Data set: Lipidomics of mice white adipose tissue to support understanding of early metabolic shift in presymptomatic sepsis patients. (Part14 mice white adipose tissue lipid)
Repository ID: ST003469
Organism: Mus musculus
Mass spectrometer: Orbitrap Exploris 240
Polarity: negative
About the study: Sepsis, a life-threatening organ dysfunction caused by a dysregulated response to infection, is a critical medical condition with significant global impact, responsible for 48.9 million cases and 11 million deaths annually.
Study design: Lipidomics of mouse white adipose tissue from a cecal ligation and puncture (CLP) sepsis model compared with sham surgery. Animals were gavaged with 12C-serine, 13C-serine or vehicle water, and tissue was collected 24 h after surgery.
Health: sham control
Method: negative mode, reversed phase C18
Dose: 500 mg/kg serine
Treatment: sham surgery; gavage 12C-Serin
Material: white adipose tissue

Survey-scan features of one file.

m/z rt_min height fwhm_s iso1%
228.960 0.64 4.2e5 5 -
293.882 0.64 2.9e5 5 -
339.887 0.64 1.7e5 3 -
226.007 0.64 1.6e5 4 -
461.977 0.64 1.3e5 3 -
227.004 0.64 1.2e5 4 -
277.015 0.64 1.2e5 4 -
357.948 0.64 1.1e5 3 -
456.861 0.64 1.0e5 5 -
365.884 0.64 1.0e5 8 -
479.029 0.64 9.3e4 3 -
296.987 0.64 8.0e4 5 -
279.012 0.64 8.0e4 3 -
243.036 0.64 7.9e4 3 -
383.965 0.64 7.9e4 4 -
497.954 0.64 6.6e4 3 -
387.001 0.64 6.1e4 3 -
227.495 0.64 5.9e4 7 -
299.026 0.65 2.4e5 5 17
342.992 0.65 2.3e5 5 -
357.966 0.65 2.0e5 4 -
521.981 0.65 1.3e5 3 -
319.080 0.65 1.3e5 4 -
507.983 0.65 1.3e5 3 -
373.936 0.65 1.2e5 5 -
361.917 0.65 1.1e5 5 -
242.176 0.65 1.1e5 4 -
327.862 0.65 1.1e5 5 -
265.974 0.65 9.3e4 5 -
352.933 0.65 8.6e4 4 -
371.945 0.65 8.0e4 5 -
337.961 0.65 8.0e4 4 -
355.009 0.65 7.8e4 3 -
326.996 0.65 6.9e4 4 -
338.005 0.65 6.9e4 3 -
283.006 0.66 2.1e5 5 -
230.958 0.66 1.7e5 5 -
384.000 0.66 1.6e5 5 34
329.233 0.66 1.4e5 5 -
219.060 0.66 1.2e5 6 -
369.898 0.66 1.1e5 3 -
315.911 0.66 9.5e4 4 -
349.916 0.66 9.2e4 6 -
254.937 0.66 7.5e4 5 -
267.035 0.66 6.8e4 3 -
282.009 0.67 1.9e5 5 -
459.998 0.67 1.4e5 3 -
327.976 0.67 6.9e4 3 -
327.932 0.67 6.6e4 4 -
307.968 0.67 6.4e4 4 -
297.939 0.67 5.8e4 5 -
359.945 0.68 8.9e4 5 -
327.015 0.68 7.2e4 5 -
301.931 0.69 2.9e5 6 -
289.906 0.69 2.4e5 5 -
610.015 0.69 1.1e5 4 58
255.945 0.69 7.1e4 5 -
619.787 0.69 6.0e4 8 -
291.902 0.71 1.6e5 5 -
341.048 0.71 1.6e5 5 -
389.930 0.71 8.2e4 3 -
490.994 0.71 5.8e4 3 -
439.922 0.72 3.8e5 3 -
441.920 0.72 3.0e5 7 -
684.034 0.72 2.3e5 3 -
401.950 0.72 2.2e5 2 -
236.759 0.72 7.6e4 8 -
371.005 0.72 7.1e4 4 -
313.968 0.72 7.0e4 5 -
303.939 0.72 6.2e4 3 -
411.979 0.73 1.4e5 4 -
400.859 0.73 1.1e5 3 -
261.070 0.73 1.0e5 3 -
461.019 0.73 9.8e4 5 -
479.944 0.73 8.5e4 5 -
267.002 0.74 2.4e5 4 -
325.967 0.74 1.9e5 3 -
429.050 0.74 1.3e5 3 -
578.034 0.75 4.2e5 4 -
315.058 0.75 3.7e5 4 24
502.859 0.75 3.0e5 32 -
323.969 0.75 2.6e5 4 -
351.034 0.75 2.5e5 3 -
373.045 0.75 2.4e5 2 -
529.165 0.75 2.4e5 3 -
339.992 0.75 2.2e5 5 -
431.968 0.75 1.5e5 6 -
548.091 0.75 1.5e5 5 -
387.959 0.75 1.4e5 5 -
632.817 0.75 1.4e5 16 -
440.828 0.75 8.4e4 4 -
226.007 0.76 4.7e5 4 -
339.056 0.76 3.7e5 5 -
398.035 0.76 3.3e5 5 -
203.074 0.76 3.1e5 5 -
513.940 0.76 3.0e5 3 -
339.200 0.76 3.0e5 4 -
384.949 0.76 2.8e5 5 -
427.990 0.76 2.7e5 7 -
487.112 0.76 2.5e5 3 -
